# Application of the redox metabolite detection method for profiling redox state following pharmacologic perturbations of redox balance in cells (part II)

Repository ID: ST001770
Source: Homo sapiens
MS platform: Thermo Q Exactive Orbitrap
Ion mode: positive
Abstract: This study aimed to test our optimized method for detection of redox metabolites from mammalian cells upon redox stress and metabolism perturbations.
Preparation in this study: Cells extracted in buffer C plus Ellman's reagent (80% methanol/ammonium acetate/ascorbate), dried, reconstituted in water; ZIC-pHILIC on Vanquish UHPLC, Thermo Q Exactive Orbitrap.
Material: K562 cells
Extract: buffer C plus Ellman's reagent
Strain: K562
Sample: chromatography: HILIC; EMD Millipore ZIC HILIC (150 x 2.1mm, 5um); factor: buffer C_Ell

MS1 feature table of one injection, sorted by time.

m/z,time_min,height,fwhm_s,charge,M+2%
176.139,5.95,2.0e5,26,-,-
372.065,5.95,1.7e5,62,-,-
399.250,5.95,1.1e5,72,-,-
488.358,5.95,9.7e4,28,-,-
174.124,5.99,6.8e5,17,-,-
131.162,5.99,2.3e5,41,-,-
560.469,5.99,1.3e5,32,-,-
782.565,5.99,1.1e5,26,-,-
227.175,5.99,1.1e5,74,-,-
436.341,5.99,1.0e5,26,-,-
125.071,5.99,8.2e4,9,-,-
159.085,5.99,7.4e4,15,-,-
203.082,5.99,6.9e4,15,-,-
126.066,6.03,2.3e5,19,-,-
172.169,6.03,1.2e5,74,-,-
198.128,6.03,9.7e4,30,-,-
166.107,6.03,8.9e4,22,-,-
102.091,6.03,7.7e4,9,-,-
129.139,6.03,7.3e4,24,-,-
116.107,6.03,6.3e4,11,-,-
158.081,6.06,6.8e5,41,-,-
90.066,6.06,3.9e5,13,-,-
194.022,6.06,2.4e5,22,-,-
645.033,6.06,2.4e5,17,-,-
178.130,6.06,2.0e5,13,-,-
287.118,6.06,2.0e5,11,-,-
140.068,6.06,1.8e5,24,-,-
374.062,6.06,1.8e5,30,-,-
146.081,6.06,1.4e5,13,-,-
373.143,6.06,1.3e5,22,-,-
109.063,6.06,1.3e5,19,-,-
195.102,6.06,1.2e5,74,-,-
114.066,6.06,1.1e5,26,-,-
134.075,6.06,1.1e5,9,-,-
460.268,6.06,7.6e4,32,-,-
814.629,6.06,6.9e4,9,-,-
250.064,6.06,6.8e4,9,-,-
85.028,6.06,5.5e4,13,-,-
102.055,6.10,4.3e5,19,-,-
151.058,6.10,4.2e5,19,-,-
337.162,6.10,3.7e5,13,-,-
132.081,6.10,3.6e5,22,-,-
171.028,6.10,3.4e5,13,-,-
87.026,6.10,2.8e5,17,-,-
188.079,6.10,2.7e5,17,-,-
205.087,6.10,2.5e5,26,-,-
205.107,6.10,2.4e5,13,-,-
431.384,6.10,2.2e5,35,-,-
188.061,6.10,2.1e5,11,-,-
215.131,6.10,2.0e5,15,-,-
156.051,6.10,1.9e5,13,-,-
206.095,6.10,1.6e5,22,-,-
130.065,6.10,1.5e5,19,-,-
105.037,6.10,1.2e5,15,-,-
115.021,6.10,1.0e5,15,-,-
124.089,6.10,5.1e4,9,-,-
159.092,6.13,8.7e5,19,1,-
160.108,6.13,6.4e5,13,-,-
144.081,6.13,5.7e5,19,-,-
118.065,6.13,5.2e5,17,1,-
249.061,6.13,3.8e5,22,-,-
170.060,6.13,2.5e5,19,-,-
151.055,6.13,1.7e5,19,-,-
420.223,6.13,1.5e5,17,-,-
155.069,6.13,1.5e5,15,-,-
117.057,6.13,1.3e5,19,-,-
143.073,6.13,1.2e5,19,-,-
189.067,6.13,1.2e5,19,-,-
150.009,6.13,1.2e5,17,-,-
294.054,6.13,1.2e5,72,-,-
150.107,6.13,1.0e5,17,-,-
300.169,6.13,1.0e5,30,-,-
134.031,6.13,9.0e4,9,-,-
632.968,6.13,7.7e4,13,-,-
654.951,6.13,7.1e4,9,-,-
142.065,6.13,6.7e4,11,-,-
272.113,6.13,4.9e4,9,-,-
138.049,6.17,1.0e6,19,-,-
243.053,6.17,1.0e6,19,1,8
168.077,6.17,8.3e5,26,1,-
299.118,6.17,2.2e5,13,-,-
238.116,6.17,2.1e5,19,-,-
431.168,6.17,1.9e5,15,-,-
509.218,6.17,1.6e5,13,-,-
158.068,6.17,1.6e5,15,-,-
174.998,6.17,1.2e5,28,-,-
270.217,6.17,1.2e5,63,-,-
388.190,6.17,1.2e5,19,-,-
610.183,6.17,1.0e5,35,-,-
208.118,6.17,1.0e5,17,-,-
145.170,6.17,9.6e4,65,-,-
112.087,6.17,9.6e4,24,-,-
203.139,6.17,9.2e4,19,-,-
74.024,6.17,8.4e4,13,-,-
115.054,6.17,7.7e4,17,-,-
561.302,6.17,7.1e4,9,-,-
150.112,6.17,6.8e4,9,-,-
186.160,6.17,5.5e4,9,-,-
156.077,6.21,5.9e5,24,-,-
150.065,6.21,3.4e5,9,-,-
185.064,6.21,1.6e5,13,-,-
207.104,6.21,1.4e5,9,-,-
162.998,6.21,1.3e5,37,-,-
198.104,6.21,1.1e5,24,-,-
438.378,6.21,8.1e4,11,-,-
416.185,6.21,8.0e4,15,-,-
254.089,6.21,6.9e4,9,-,-
209.068,6.21,5.7e4,9,-,-
407.115,6.21,5.1e4,9,-,-
138.055,6.24,6.6e5,19,1,-
178.086,6.24,3.7e5,13,-,-
285.200,6.24,1.1e5,28,-,-
159.065,6.24,1.1e5,28,-,-
142.123,6.24,7.5e4,11,-,-
193.134,6.24,6.9e4,11,-,-
226.025,6.24,6.4e4,9,-,-
684.201,6.24,5.7e4,9,-,-
150.077,6.28,4.8e5,17,-,-
601.334,6.28,3.9e5,17,1,-
193.095,6.28,2.1e5,43,-,-
178.123,6.28,1.3e5,69,-,-
165.051,6.28,1.2e5,17,-,-
234.982,6.28,9.4e4,24,-,-
155.154,6.28,8.5e4,11,-,-
125.071,6.28,8.2e4,15,-,-
123.040,6.28,8.1e4,19,-,-
203.183,6.28,7.9e4,19,-,-
385.255,6.28,7.8e4,13,-,-
124.024,6.28,7.3e4,15,-,-
708.511,6.28,7.2e4,19,-,-
225.084,6.28,7.0e4,11,-,-
168.065,6.28,6.5e4,11,-,-
337.031,6.28,6.0e4,13,-,-
154.086,6.28,6.0e4,15,-,-
264.155,6.32,3.8e5,7,-,-
198.087,6.32,2.2e5,17,-,-
186.087,6.32,1.5e5,11,-,-
199.063,6.32,1.4e5,11,-,-
283.116,6.32,1.2e5,15,-,-
358.200,6.32,6.2e4,11,-,-
150.027,6.32,5.2e4,9,-,-
413.141,6.35,5.8e5,15,-,-
257.053,6.35,5.6e5,11,-,-
709.196,6.35,5.3e5,19,1,-
184.060,6.35,3.7e5,13,-,-
459.169,6.35,3.3e5,9,-,-
174.014,6.35,3.1e5,15,-,-
202.071,6.35,2.4e5,13,-,-
201.087,6.35,1.5e5,15,-,-
227.102,6.35,1.5e5,22,-,-
182.190,6.35,1.5e5,30,-,-
140.002,6.35,9.1e4,15,-,-
360.362,6.35,7.9e4,56,-,-
262.128,6.39,8.1e5,11,-,-
255.108,6.39,6.0e5,9,-,-
423.187,6.39,5.4e5,15,-,-
115.123,6.39,3.5e5,85,-,-
346.110,6.39,2.4e5,9,-,-
230.113,6.39,2.2e5,11,-,-
181.053,6.39,2.1e5,9,-,-
130.044,6.39,1.6e5,11,-,-
163.075,6.39,8.7e4,67,-,-
747.607,6.39,7.9e4,11,-,-
170.165,6.39,7.9e4,13,-,-
156.065,6.39,5.9e4,19,-,-
675.084,6.42,1.1e6,9,1,-
600.075,6.42,6.9e5,11,-,-
371.192,6.42,6.6e5,9,1,-
776.966,6.42,6.5e5,11,1,-
244.079,6.42,5.2e5,17,-,-
244.092,6.42,5.2e5,15,-,-
112.050,6.42,4.9e5,15,-,-
171.076,6.42,4.7e5,9,-,-
253.129,6.42,4.1e5,13,-,-
245.149,6.42,3.4e5,15,-,-
367.197,6.42,3.1e5,13,-,-
203.103,6.42,3.0e5,24,-,-
217.118,6.42,3.0e5,11,-,-
120.065,6.42,2.7e5,13,-,-
131.047,6.42,2.4e5,9,-,-
784.958,6.42,1.7e5,9,-,-
393.176,6.42,1.7e5,9,-,-
146.081,6.42,1.6e5,9,-,-
186.076,6.42,1.4e5,54,-,-
201.123,6.42,1.3e5,11,-,-
174.076,6.42,1.2e5,17,-,-
90.055,6.42,1.0e5,13,-,-
266.088,6.42,8.5e4,24,-,-
128.071,6.42,8.4e4,33,-,-
225.196,6.42,8.1e4,17,-,-
170.129,6.42,7.6e4,19,-,-
236.073,6.42,7.3e4,9,-,-
190.107,6.46,8.9e5,46,1,-
119.016,6.46,7.3e5,11,-,-
168.011,6.46,5.5e5,11,-,-
159.076,6.46,4.4e5,13,-,-
176.037,6.46,4.3e5,11,-,-
172.060,6.46,3.9e5,13,-,-
170.117,6.46,3.1e5,19,-,-
413.008,6.46,3.1e5,9,-,-
143.081,6.46,2.2e5,11,-,-
144.065,6.46,2.1e5,13,-,-
251.069,6.46,2.1e5,9,-,-
391.026,6.46,2.0e5,11,-,-
237.087,6.46,1.7e5,11,-,-
806.940,6.46,1.5e5,15,-,-
677.242,6.46,1.5e5,32,2,-
327.166,6.46,1.4e5,9,-,-
161.092,6.46,1.3e5,15,-,-
266.074,6.46,1.2e5,19,-,-
285.083,6.46,1.2e5,11,-,-
412.063,6.46,1.1e5,11,-,-
158.027,6.46,1.1e5,9,-,-
147.076,6.46,1.0e5,11,-,-
337.031,6.46,9.7e4,41,-,-
561.994,6.46,9.1e4,9,-,-
175.108,6.46,8.8e4,11,-,-
153.091,6.46,8.3e4,22,-,-
150.112,6.46,7.9e4,28,-,-
357.249,6.46,7.0e4,9,-,-
344.228,6.46,6.0e4,43,-,-
410.968,6.49,3.1e5,17,-,-
159.149,6.49,1.4e5,74,-,-
385.255,6.49,6.7e4,13,-,-
106.050,6.53,4.2e5,11,-,-
222.097,6.53,2.0e5,50,-,-
258.108,6.53,1.4e5,11,-,-
224.113,6.53,1.4e5,22,-,-
114.066,6.53,6.5e4,41,-,-
171.101,6.53,6.1e4,9,-,-
314.146,6.53,5.3e4,11,-,-
89.060,6.53,4.9e4,13,-,-
272.113,6.53,4.7e4,20,-,-
192.024,6.57,2.0e5,9,-,-
250.139,6.57,1.8e5,13,-,-
121.040,6.57,1.3e5,15,-,-
188.092,6.57,1.2e5,13,-,-
170.081,6.57,1.1e5,15,-,-
285.200,6.57,1.1e5,35,-,-
243.037,6.57,1.0e5,13,-,-
560.470,6.57,8.3e4,39,-,-
187.071,6.57,7.2e4,17,-,-
158.117,6.57,7.0e4,15,-,-
232.118,6.57,6.1e4,15,-,-
131.118,6.57,5.2e4,9,-,-
174.128,6.57,4.9e4,17,-,-
432.387,6.57,4.8e4,17,-,-
837.589,6.57,4.7e4,17,-,-
227.064,6.60,7.5e5,15,1,-
188.055,6.60,4.7e5,13,-,-
346.054,6.60,9.3e4,15,-,-
436.342,6.60,8.5e4,20,-,-
160.060,6.60,5.6e4,13,-,-
145.072,6.64,2.3e5,15,-,-
133.072,6.64,1.1e5,20,-,-
172.133,6.64,8.3e4,17,-,-
184.072,6.64,7.9e4,17,-,-
191.055,6.64,5.8e4,9,-,-
152.057,6.68,1.1e6,11,1,-
203.139,6.68,7.0e5,15,1,-
243.060,6.68,5.9e5,15,-,-
205.104,6.68,4.5e5,15,-,-
90.091,6.68,3.5e5,17,-,-
228.083,6.68,1.3e5,15,-,-
464.373,6.68,1.2e5,39,-,-
74.024,6.68,1.0e5,11,-,-
836.585,6.68,8.4e4,24,-,-
190.012,6.68,7.1e4,17,-,-
361.015,6.68,6.0e4,11,-,-
364.136,6.68,5.5e4,15,-,-
358.200,6.68,5.1e4,17,-,-
850.566,6.68,4.6e4,9,-,-
195.996,6.68,4.4e4,11,-,-
177.055,6.68,4.3e4,9,-,-
267.058,6.71,9.0e5,20,1,-
160.017,6.71,8.0e5,13,-,-
339.264,6.71,7.8e5,41,1,-
213.084,6.71,2.5e5,13,-,-
102.128,6.71,1.8e5,50,-,-
383.399,6.71,1.6e5,24,-,-
217.068,6.71,1.6e5,20,-,-
245.076,6.71,1.5e5,13,-,-
162.112,6.71,1.4e5,15,-,-
237.108,6.71,1.4e5,35,-,-
284.160,6.71,1.0e5,37,-,-
214.119,6.71,9.0e4,11,-,-
111.055,6.71,8.5e4,17,-,-
74.060,6.71,7.3e4,39,-,-
283.032,6.71,6.8e4,13,-,-
147.092,6.71,6.1e4,13,-,-
217.154,6.71,6.1e4,17,-,-
215.139,6.71,6.0e4,20,-,-
438.379,6.71,5.9e4,15,-,-
708.514,6.71,5.7e4,11,-,-
236.072,6.71,5.6e4,9,-,-
156.065,6.71,5.5e4,11,-,-
149.060,6.71,5.3e4,17,-,-
152.128,6.71,5.3e4,28,-,-
324.217,6.71,5.0e4,17,-,-
142.123,6.71,5.0e4,11,-,-
289.248,6.71,4.9e4,22,-,-
477.152,6.71,4.5e4,11,-,-
261.144,6.75,7.4e5,13,1,-
165.066,6.75,4.8e5,13,-,-
198.124,6.75,1.3e5,20,-,-
129.102,6.75,8.8e4,15,-,-
190.071,6.75,8.2e4,11,-,-
128.953,6.75,7.0e4,15,-,-
146.045,6.75,4.9e4,11,-,-
230.121,6.79,2.6e5,24,-,-
194.102,6.79,1.9e5,24,-,-
295.128,6.79,1.8e5,15,-,-
428.275,6.79,1.5e5,41,-,-
248.076,6.79,1.4e5,22,-,-
208.169,6.79,1.2e5,50,-,-
809.558,6.79,6.6e4,33,-,-
238.180,6.79,5.5e4,22,-,-
256.175,6.79,5.2e4,13,-,-
125.036,6.79,4.6e4,9,-,-
280.150,6.82,2.2e5,17,-,-
194.067,6.82,1.3e5,15,-,-
196.044,6.82,9.7e4,24,-,-
160.097,6.82,8.2e4,20,-,-
226.012,6.82,8.0e4,11,-,-
220.133,6.82,5.6e4,22,-,-
204.030,6.86,4.7e5,13,-,-
216.049,6.86,1.2e5,15,-,-
83.060,6.86,1.0e5,43,-,-
123.092,6.86,1.0e5,37,-,-
358.233,6.86,9.6e4,37,-,-
575.129,6.86,8.1e4,11,-,-
103.050,6.86,7.8e4,11,-,-
272.138,6.86,7.8e4,37,-,-
219.195,6.86,7.1e4,35,-,-
174.128,6.86,6.1e4,9,-,-
336.326,6.86,5.1e4,9,-,-
156.987,6.86,4.9e4,13,-,-
102.091,6.86,4.5e4,15,-,-
216.030,6.89,9.1e5,20,1,-
273.048,6.89,8.6e5,13,-,-
187.108,6.89,8.5e5,22,1,-
352.171,6.89,4.4e5,11,-,-
118.090,6.89,4.3e5,11,-,-
119.083,6.89,2.8e5,11,-,-
158.154,6.89,2.5e5,229,-,-
288.202,6.89,2.1e5,22,-,-
158.027,6.89,2.1e5,24,-,-
309.129,6.89,1.7e5,13,-,-
235.092,6.89,1.6e5,15,-,-
144.102,6.89,1.6e5,17,-,-
118.052,6.89,1.4e5,13,-,-
229.154,6.89,1.0e5,61,-,-
357.176,6.89,1.0e5,17,-,-
236.072,6.89,9.5e4,17,-,-
758.219,6.89,9.2e4,17,-,-
222.108,6.89,8.7e4,15,-,-
168.065,6.89,8.2e4,37,-,-
126.055,6.89,8.2e4,28,-,-
239.100,6.89,7.5e4,17,-,-
332.999,6.89,7.2e4,24,-,-
228.123,6.89,6.9e4,26,-,-
158.117,6.89,6.7e4,17,-,-
203.223,6.89,5.7e4,15,-,-
143.040,6.89,5.6e4,20,-,-
213.160,6.89,5.5e4,15,-,-
226.159,6.89,5.3e4,9,-,-
242.158,6.89,5.0e4,9,-,-
244.094,6.93,9.5e5,13,1,-
214.032,6.93,6.4e5,17,-,-
356.217,6.93,5.2e5,11,-,-
77.091,6.93,4.8e5,13,-,-
162.050,6.93,3.6e5,15,-,-
146.027,6.93,3.0e5,22,-,-
176.037,6.93,2.8e5,26,-,-
411.285,6.93,2.0e5,15,-,-
440.943,6.93,1.8e5,39,-,-
278.123,6.93,1.4e5,13,-,-
374.213,6.93,1.4e5,9,-,-
238.012,6.93,1.1e5,20,-,-
251.185,6.93,1.0e5,65,-,-
789.618,6.93,1.0e5,22,-,-
238.086,6.93,9.9e4,15,-,-
314.138,6.93,9.5e4,13,-,-
154.134,6.93,8.7e4,35,-,-
468.162,6.93,8.7e4,11,-,-
226.025,6.93,8.3e4,17,-,-
733.556,6.93,8.1e4,17,-,-
455.420,6.93,8.0e4,13,-,-
142.086,6.93,8.0e4,50,-,-
444.331,6.93,7.9e4,41,-,-
706.535,6.93,7.7e4,20,-,-
169.133,6.93,7.7e4,33,-,-
248.016,6.93,7.4e4,9,-,-
117.139,6.93,7.1e4,15,-,-
173.092,6.93,7.0e4,22,-,-
415.211,6.93,7.0e4,39,-,-
216.098,6.93,6.8e4,13,-,-
154.086,6.93,6.7e4,37,-,-
282.221,6.93,6.6e4,17,-,-
218.139,6.93,6.3e4,24,-,-
